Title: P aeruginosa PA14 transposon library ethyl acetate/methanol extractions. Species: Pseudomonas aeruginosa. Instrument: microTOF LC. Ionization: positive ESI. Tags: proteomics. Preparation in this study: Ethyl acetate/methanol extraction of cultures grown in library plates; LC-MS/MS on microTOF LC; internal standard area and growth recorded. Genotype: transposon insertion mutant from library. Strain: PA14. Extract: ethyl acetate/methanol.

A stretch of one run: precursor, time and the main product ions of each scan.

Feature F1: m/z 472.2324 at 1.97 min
72.085 20
130.052 23
155.074 13
180.112 53
181.097 72
182.093 11
183.113 41
199.107 34
208.108 65
209.095 100
211.110 19
227.108 11
229.120 92
230.110 14
261.126 13
337.155 15
338.135 20
344.178 16
355.160 49
437.180 11
454.234 65
455.227 26

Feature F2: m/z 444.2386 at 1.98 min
70.067 12
86.096 17
130.052 17
147.074 12
148.077 12
155.114 8
169.132 29
173.126 14
181.095 16
185.163 23
197.125 26
213.088 40
215.149 9
227.102 14
230.112 59
231.100 34
244.130 100
245.134 18
251.135 10
309.153 9
326.166 8
347.196 8

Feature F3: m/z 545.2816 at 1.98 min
102.054 10
110.074 10
119.083 26
140.073 10
158.097 9
166.081 10
199.104 9
203.093 11
215.141 56
216.142 10
230.114 100
231.108 15
233.121 14
244.129 25
245.121 10
272.158 12
304.141 10
316.178 10
331.154 14
332.148 9
375.162 11
419.265 9

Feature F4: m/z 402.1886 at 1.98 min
70.069 7
72.082 13
100.036 7
102.054 9
116.070 27
143.083 11
155.082 7
159.077 100
169.064 13
187.070 83
188.070 10
203.109 8
215.136 14
222.092 8
230.133 14
240.131 8
241.110 15
244.123 10
274.139 8
297.112 8
327.160 8
373.187 8

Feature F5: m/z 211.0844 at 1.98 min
71.071 7
92.048 7
110.020 13
118.058 10
136.892 6
146.057 11
154.072 15
158.017 8
158.972 6
166.065 6
168.069 34
169.076 27
170.056 8
179.058 9
181.068 7
182.086 8
183.090 47
184.096 9
195.060 6
196.065 21
197.070 21
211.084 100

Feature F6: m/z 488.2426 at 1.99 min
120.084 15
129.065 8
136.078 10
147.077 26
171.068 10
181.102 9
182.044 10
183.147 14
217.133 66
226.104 11
227.099 27
229.151 24
234.134 9
244.129 100
245.120 39
252.120 8
298.102 8
323.195 9
341.179 67
342.184 8
373.176 13
386.143 9

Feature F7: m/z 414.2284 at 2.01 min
70.066 17
84.052 5
86.095 11
116.070 9
117.076 5
126.049 3
130.051 14
143.115 4
147.077 14
155.082 4
169.102 4
171.140 6
199.142 4
213.122 100
214.127 13
215.140 5
227.099 6
229.143 3
244.128 93
245.129 12

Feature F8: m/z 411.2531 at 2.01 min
70.066 5
72.082 5
116.070 10
147.074 5
171.148 11
199.132 4
213.123 100
214.127 14
244.126 10

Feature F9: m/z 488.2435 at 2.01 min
120.080 35
129.067 19
139.056 9
147.079 13
181.067 18
182.041 27
183.147 11
197.126 12
199.114 9
217.132 59
218.136 11
227.114 10
229.153 70
240.098 11
244.128 100
245.132 35
247.122 10
341.178 51
342.186 18
380.117 9
422.011 9
427.217 10

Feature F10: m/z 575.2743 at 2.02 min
120.082 39
174.128 14
195.106 17
198.116 25
216.091 34
217.134 63
226.117 28
234.129 14
244.127 42
245.132 71
261.113 19
286.169 16
300.186 14
314.130 21
323.172 20
331.161 61
332.160 15
343.182 14
428.211 100
429.229 19
430.216 16
470.222 14

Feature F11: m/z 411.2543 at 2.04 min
70.065 8
116.071 11
171.147 14
213.123 100
214.126 8

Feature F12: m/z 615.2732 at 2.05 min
129.103 13
139.085 4
150.060 9
181.097 6
195.112 5
205.102 3
209.091 4
222.123 6
240.135 14
247.111 100
248.113 13
249.107 4
286.140 3
351.168 12
358.143 4
369.177 18
370.181 5
376.155 4
466.231 3

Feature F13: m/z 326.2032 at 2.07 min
70.066 12
86.097 5
116.071 12
172.041 4
183.149 13
190.030 4
213.123 100
214.121 12
215.139 3
229.154 6

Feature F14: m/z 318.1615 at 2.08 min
70.067 20
84.081 12
120.080 23
125.074 15
128.061 9
130.065 13
147.115 28
151.091 11
154.057 10
176.111 16
181.093 30
182.113 9
203.126 12
217.131 12
226.153 15
227.119 68
228.114 19
244.163 35
255.116 34
260.067 12
300.173 100
301.166 24

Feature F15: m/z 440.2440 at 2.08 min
98.060 6
125.071 8
151.092 7
167.083 23
171.076 7
183.147 21
184.105 17
195.082 13
196.062 12
211.144 18
212.104 100
213.091 42
227.093 7
229.144 12
230.117 16
309.165 7
310.138 18
311.150 8
324.653 6
326.178 10
327.164 26
440.250 6

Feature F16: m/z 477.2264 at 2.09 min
110.068 16
111.056 7
120.082 8
141.063 9
150.055 16
151.061 28
157.096 25
168.067 15
179.076 6
185.093 8
211.140 6
214.054 34
215.147 7
216.134 8
221.101 8
229.153 100
230.160 10
235.075 8
237.122 13
249.092 14
264.081 8
378.126 25

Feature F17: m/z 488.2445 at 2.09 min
70.065 17
120.077 28
147.072 13
153.070 10
155.075 9
170.073 10
184.152 11
195.114 18
201.125 12
211.139 12
217.134 55
227.108 10
228.089 10
233.139 11
244.131 100
245.127 38
261.125 17
266.121 10
341.180 36
342.189 17
452.206 11
469.184 14

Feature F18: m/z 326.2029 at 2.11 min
70.065 32
72.080 9
86.098 12
108.057 5
116.068 22
117.070 6
146.019 5
153.144 5
155.114 5
157.169 5
167.083 4
183.145 22
189.080 4
190.026 7
192.081 4
208.103 9
211.141 5
213.123 100
214.124 14
215.136 8
229.149 27
308.146 5

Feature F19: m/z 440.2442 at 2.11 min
70.066 12
86.094 14
125.072 6
167.078 11
183.145 12
184.111 8
195.074 14
196.057 23
211.148 18
212.102 100
213.094 26
227.102 5
229.152 28
230.113 14
282.155 7
286.163 8
309.142 8
310.143 8
318.162 5
326.197 9
327.162 32
328.177 9

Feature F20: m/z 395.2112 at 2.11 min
70.065 24
110.071 25
141.103 25
155.090 65
167.151 12
168.100 11
195.113 28
205.113 12
209.085 17
217.118 35
221.095 25
235.115 13
245.109 14
249.096 40
266.122 100
267.125 18
321.200 16
328.138 12
339.210 13
346.156 12
352.227 13
363.177 17

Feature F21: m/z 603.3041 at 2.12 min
136.072 6
147.076 7
169.133 9
170.136 3
197.127 12
201.124 3
227.101 4
233.129 7
244.128 100
245.134 5
261.126 9
407.193 10
504.243 7

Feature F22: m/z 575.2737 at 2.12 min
120.078 30
173.124 11
187.174 10
215.137 19
216.102 24
217.133 100
218.148 13
226.124 31
227.123 15
229.154 22
234.107 10
244.124 16
245.132 26
270.092 10
313.160 11
314.131 11
331.160 67
332.134 15
344.175 11
428.210 53
429.216 25
455.832 11

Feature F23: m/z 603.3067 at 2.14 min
136.075 4
147.076 11
169.132 6
197.129 13
227.102 4
233.131 5
244.130 100
245.132 10
261.121 4
360.193 4
407.191 7
408.189 3
504.245 3

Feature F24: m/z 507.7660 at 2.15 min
101.071 13
110.072 12
155.090 23
181.096 14
191.083 18
199.105 15
208.108 23
213.119 12
217.119 100
235.118 20
237.116 14
246.123 13
266.129 30
300.148 14
314.171 68
327.161 11
328.181 30
345.167 21
346.159 26
363.180 27
473.228 19
474.213 25

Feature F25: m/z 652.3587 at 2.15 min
181.099 4
208.107 11
209.097 4
211.145 4
217.118 23
218.120 3
226.120 8
276.173 7
314.172 100
315.175 11
321.194 6
322.176 12
323.179 4
339.201 16
340.202 5
391.233 3
634.359 8
635.359 4

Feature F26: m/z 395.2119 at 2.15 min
110.072 100
155.092 60
176.080 15
183.150 18
193.107 12
195.108 11
217.115 67
218.120 12
221.113 13
235.122 11
245.118 14
248.111 17
249.101 33
266.126 75
267.121 17
302.166 12
314.173 30
321.186 11
322.188 14
328.135 14
345.164 18
363.178 26

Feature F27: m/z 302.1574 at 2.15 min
70.066 45
84.046 25
91.055 12
98.101 12
128.068 11
136.072 44
137.078 18
147.072 20
164.067 23
169.131 38
178.053 11
197.127 46
207.043 11
209.066 11
227.106 29
228.098 12
233.123 100
234.142 13
244.126 31
258.087 16
261.129 34
289.136 12

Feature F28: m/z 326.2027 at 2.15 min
70.065 55
116.073 37
117.077 16
120.043 13
180.111 32
181.102 24
183.146 100
184.160 14
190.028 17
199.114 12
207.102 15
208.106 37
209.103 19
213.122 81
215.137 29
217.110 17
226.125 12
229.155 77
276.175 47
296.158 12
321.198 19
322.181 38

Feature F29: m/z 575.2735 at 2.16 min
120.080 18
185.087 22
186.112 13
195.120 16
211.149 13
215.142 14
216.098 24
217.129 79
218.143 25
226.116 21
234.109 12
244.123 13
245.130 56
331.162 52
332.164 13
336.154 15
346.758 11
428.216 100
429.211 18
442.232 12
447.252 11
517.735 11

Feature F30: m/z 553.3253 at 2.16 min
86.099 3
129.102 3
130.045 3
147.080 10
169.132 3
183.147 4
197.133 3
211.144 20
212.117 4
215.135 6
226.124 3
227.108 7
229.152 7
244.129 100
245.128 7
246.135 5
292.202 3
314.172 4
342.189 4
343.200 3
353.173 3

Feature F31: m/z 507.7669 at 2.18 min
70.066 9
110.071 14
155.092 16
191.082 12
209.093 10
217.116 100
218.119 10
237.115 11
246.121 10
249.094 12
266.126 39
296.159 13
314.170 62
328.177 12
328.681 9
345.168 18
346.149 21
363.175 35
473.226 12
474.214 23
475.213 10
491.232 12

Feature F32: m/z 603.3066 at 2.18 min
136.075 4
147.076 10
169.131 7
197.126 13
233.125 5
244.129 100
245.130 8
261.121 4
360.191 6
407.188 8
603.315 5

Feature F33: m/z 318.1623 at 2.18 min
84.081 25
102.084 16
120.083 21
130.061 16
141.070 12
147.109 24
151.076 12
153.100 11
158.058 22
173.125 31
174.063 13
181.097 25
193.107 11
199.122 23
227.116 43
228.119 18
233.052 12
244.168 39
255.120 15
300.170 100
301.171 24
302.159 13

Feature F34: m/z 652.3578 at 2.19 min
101.071 4
181.098 4
208.105 14
209.092 7
217.118 33
226.116 11
276.171 10
294.180 4
296.157 4
314.170 100
315.177 24
316.170 4
321.189 6
322.175 18
339.202 29
340.201 9
391.232 5
419.224 7
427.248 6
634.355 9
635.351 8
652.367 5

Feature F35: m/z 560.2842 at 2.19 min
140.071 3
185.087 3
199.107 3
203.102 32
217.117 100
218.121 8
231.096 45
232.099 5
330.201 4

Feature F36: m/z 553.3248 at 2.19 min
70.065 11
147.073 7
169.126 3
183.150 15
184.149 4
197.128 4
211.142 26
212.114 3
227.109 5
229.149 7
230.122 3
244.129 100
245.129 9
292.197 4
310.211 5
343.194 3
407.270 3
440.245 3

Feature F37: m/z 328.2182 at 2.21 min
70.066 11
71.066 4
84.059 4
86.094 5
169.133 5
172.040 5
181.096 4
183.147 18
190.029 4
191.067 4
197.128 6
201.106 4
208.108 5
211.076 4
213.122 11
215.140 35
226.121 5
229.153 100
230.160 12
231.155 4
276.165 8
322.187 5

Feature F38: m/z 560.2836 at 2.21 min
86.094 6
147.071 4
168.058 4
169.099 5
185.086 5
199.105 8
203.100 36
211.139 6
217.116 100
218.123 22
219.128 5
231.098 40
232.103 4
244.125 4
245.116 25
246.122 7
269.096 4
301.125 5
313.133 4
330.197 7
334.139 5
458.228 4

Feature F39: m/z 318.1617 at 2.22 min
70.065 35
98.057 13
114.089 13
120.080 31
129.101 27
130.064 14
147.110 25
153.104 25
163.105 13
185.156 13
199.122 16
217.132 23
227.119 58
228.119 22
241.075 13
244.162 20
246.144 15
254.057 16
255.121 25
286.097 14
300.167 100
301.172 20

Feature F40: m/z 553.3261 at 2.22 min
147.074 15
183.149 10
211.144 23
227.104 3
229.153 4
244.129 100
245.129 8
310.210 5
343.197 3

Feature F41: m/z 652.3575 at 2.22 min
181.095 7
198.123 10
208.104 12
209.104 6
211.145 8
217.116 34
226.117 9
276.176 6
296.165 7
304.167 5
314.171 100
315.176 11
316.171 5
321.187 8
322.172 19
339.198 19
391.228 7
427.256 8
529.284 6
634.356 11
635.339 7
652.361 7

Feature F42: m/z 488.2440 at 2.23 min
70.067 20
86.097 10
114.055 11
120.085 29
130.054 22
147.079 11
195.113 10
211.079 13
215.136 10
217.129 62
229.127 11
231.091 10
244.128 100
245.116 46
246.166 20
256.154 10
258.096 10
277.102 11
332.090 11
341.180 74
342.190 17
389.651 10

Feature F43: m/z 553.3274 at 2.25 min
147.076 14
169.132 4
183.148 14
211.144 23
227.101 4
244.130 100
245.131 6
310.212 5
343.195 4

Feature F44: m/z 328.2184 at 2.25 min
70.067 10
84.045 5
86.096 12
147.076 4
169.132 5
170.131 4
183.149 18
184.147 4
213.118 6
215.139 100
216.143 8
229.154 24
230.161 4

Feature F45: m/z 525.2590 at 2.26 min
86.096 7
126.056 4
130.045 9
137.027 5
147.075 26
160.131 4
198.134 4
203.096 4
213.101 4
225.084 4
227.102 13
244.128 100
245.133 19
296.135 4
314.174 9
348.076 4
394.165 11
426.080 4
447.459 4
453.547 4
462.167 4
523.203 14

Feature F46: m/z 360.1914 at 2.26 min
70.060 8
72.080 8
86.088 8
104.053 21
136.039 8
158.125 8
166.090 7
180.108 7
186.033 8
212.104 8
217.139 8
218.129 7
229.152 100
230.151 15
247.111 14
263.126 7
281.085 7
286.130 8
292.167 8
297.123 7
312.130 8
314.059 6

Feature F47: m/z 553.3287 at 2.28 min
147.076 12
183.149 12
211.144 22
227.101 4
244.130 100
245.131 8
310.213 3

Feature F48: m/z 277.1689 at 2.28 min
70.065 100
84.046 20
86.095 38
98.061 15
120.082 9
126.056 9
127.089 16
130.050 35
147.079 17
151.124 22
152.077 10
167.153 10
169.132 93
170.139 16
183.146 69
194.136 9
211.144 89
227.096 17
244.129 57
245.132 11
264.201 13
265.211 12

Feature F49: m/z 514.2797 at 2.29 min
70.064 8
127.086 11
155.080 38
156.085 11
169.133 19
187.071 22
197.128 24
243.131 39
254.151 8
256.128 16
261.141 10
284.123 85
285.128 13
302.133 21
303.138 8
318.163 20
378.132 7
383.190 14
397.207 12
415.217 100
416.220 20
514.285 13

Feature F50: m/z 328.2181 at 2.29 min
70.067 16
98.063 9
131.057 8
146.021 8
169.101 7
172.047 7
180.117 13
183.148 35
203.091 7
215.138 100
216.141 11
225.037 7
226.157 8
227.145 7
229.156 28
233.101 9
241.120 17
243.034 7
244.158 7
276.095 8
322.187 7
324.170 11

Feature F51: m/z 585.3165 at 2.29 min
183.143 40
198.125 21
211.146 38
212.103 15
213.086 17
226.118 100
227.116 14
228.136 15
230.114 17
244.124 16
321.201 13
339.208 33
355.161 37
356.171 25
357.175 44
358.170 14
375.183 21
454.223 20
455.211 23
468.237 32
472.242 95
486.238 11

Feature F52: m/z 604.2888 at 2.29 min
70.067 11
116.072 15
136.077 32
169.133 39
197.130 53
209.090 8
227.104 61
228.103 12
233.128 47
234.132 8
244.123 11
245.116 10
261.124 100
262.130 16
293.113 10
326.172 81
342.186 12
360.190 46
441.231 28
461.238 11
489.233 61
490.237 14

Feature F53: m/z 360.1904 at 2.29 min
70.065 27
104.056 9
110.061 5
118.995 5
132.101 5
170.056 7
181.136 5
183.119 6
199.133 5
201.100 10
211.135 5
212.137 6
214.109 4
226.079 7
229.153 100
230.153 31
239.145 5
247.114 16
257.053 6
263.139 11
264.132 5
312.186 5

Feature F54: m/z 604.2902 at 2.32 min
70.066 10
116.070 13
136.076 41
169.134 70
197.127 48
227.103 69
228.106 10
229.118 11
233.127 58
234.133 11
245.114 9
261.124 92
262.125 14
326.171 100
327.174 20
360.190 47
361.196 10
441.235 29
461.240 15
489.233 59
490.236 15
604.299 15

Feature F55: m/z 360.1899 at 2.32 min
70.066 13
104.054 13
120.079 6
153.099 6
183.154 11
184.151 4
201.112 7
217.131 3
229.155 100
230.155 12
231.157 5
247.109 4
263.134 7
264.143 3
312.187 4

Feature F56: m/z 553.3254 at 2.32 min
70.065 4
147.075 10
183.149 9
211.143 29
212.130 5
227.106 4
229.154 7
244.129 100
245.130 10
292.199 4
310.207 3
343.197 4
440.250 4
553.333 5

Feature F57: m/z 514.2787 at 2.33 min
86.094 19
127.091 13
129.065 13
155.080 51
169.136 64
187.097 15
197.127 38
213.118 16
215.139 16
229.144 26
243.134 62
244.135 21
261.147 50
284.124 100
302.131 20
306.101 35
312.189 12
318.165 20
383.189 15
415.218 81
416.226 13
419.182 16

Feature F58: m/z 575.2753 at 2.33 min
70.062 9
98.057 6
115.087 9
120.080 24
198.122 11
211.145 6
216.098 10
217.131 100
218.137 17
226.118 35
234.109 14
245.128 45
246.135 8
314.137 6
323.170 14
331.160 65
332.160 15
342.179 7
428.213 85
429.217 14
462.236 5
470.241 8

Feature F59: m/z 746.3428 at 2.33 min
70.068 10
147.112 17
167.078 9
195.076 12
217.134 85
218.142 10
226.152 23
244.164 100
245.162 27
259.073 32
292.132 8
391.237 6
400.172 6
411.196 10
475.201 9
488.282 21
489.299 9
503.200 7
682.356 61
683.358 12
684.363 8
746.354 60

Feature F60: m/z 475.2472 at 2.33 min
70.067 15
116.070 14
136.076 29
157.105 7
169.134 18
171.072 12
171.138 7
184.143 7
197.128 61
198.140 8
201.097 7
229.156 21
233.129 100
234.113 7
244.158 12
253.144 9
261.121 34
262.121 11
279.133 17
334.185 7
347.173 7
349.064 8
